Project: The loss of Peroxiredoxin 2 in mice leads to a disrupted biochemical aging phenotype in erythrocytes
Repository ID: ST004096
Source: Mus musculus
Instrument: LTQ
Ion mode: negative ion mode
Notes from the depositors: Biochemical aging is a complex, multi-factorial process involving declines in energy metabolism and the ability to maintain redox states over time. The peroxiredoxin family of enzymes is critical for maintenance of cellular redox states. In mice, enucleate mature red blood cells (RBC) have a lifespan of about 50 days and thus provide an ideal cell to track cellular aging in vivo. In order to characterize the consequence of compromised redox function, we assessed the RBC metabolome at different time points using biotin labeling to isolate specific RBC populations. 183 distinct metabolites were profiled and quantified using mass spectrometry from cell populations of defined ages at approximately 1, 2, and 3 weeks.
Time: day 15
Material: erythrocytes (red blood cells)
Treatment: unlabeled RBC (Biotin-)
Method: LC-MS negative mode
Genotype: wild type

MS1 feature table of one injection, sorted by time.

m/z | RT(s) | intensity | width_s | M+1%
751.6 | 364 | 5.4e3 | 7 | -
818.3 | 364 | 5.3e3 | 6 | -
452.3 | 364 | 4.9e3 | 3 | -
387.2 | 364 | 4.8e3 | 3 | -
652.8 | 364 | 2.6e3 | 3 | -
584.1 | 364 | 2.3e3 | 4 | -
488.8 | 364 | 2.1e3 | 2 | -
261.3 | 364 | 1.4e4 | 2 | -
111.2 | 364 | 9.1e3 | 9 | -
170.2 | 364 | 8.9e3 | 29 | -
206.2 | 364 | 8.7e3 | 10 | -
354.3 | 364 | 8.2e3 | 9 | -
407.4 | 364 | 7.4e3 | 10 | -
410.5 | 364 | 5.4e3 | 12 | -
461.4 | 364 | 5.3e3 | 5 | -
666.7 | 364 | 4.4e3 | 15 | -
889.3 | 364 | 4.2e3 | 3 | -
654.6 | 364 | 3.2e3 | 5 | -
841.7 | 364 | 2.2e3 | 3 | -
207.1 | 365 | 1.2e4 | 16 | -
691.9 | 365 | 6.6e3 | 3 | -
344.2 | 365 | 6.2e3 | 6 | -
622.7 | 365 | 5.1e3 | 7 | -
385.3 | 365 | 5.0e3 | 7 | -
667.5 | 365 | 4.7e3 | 10 | -
580.4 | 365 | 4.5e3 | 4 | -
795.2 | 365 | 4.1e3 | 3 | -
247.2 | 365 | 4.1e3 | 27 | -
563.8 | 365 | 4.1e3 | 4 | -
306.4 | 365 | 3.8e3 | 12 | -
581.9 | 365 | 1.2e4 | 3 | -
651.8 | 365 | 7.7e3 | 3 | -
357.3 | 365 | 7.5e3 | 4 | -
867.2 | 365 | 7.4e3 | 5 | -
583.4 | 365 | 5.7e3 | 4 | -
632.5 | 365 | 5.6e3 | 5 | -
619.7 | 365 | 4.8e3 | 4 | -
322.5 | 365 | 4.4e3 | 3 | -
665.6 | 365 | 4.4e3 | 5 | -
466.0 | 365 | 4.2e3 | 2 | -
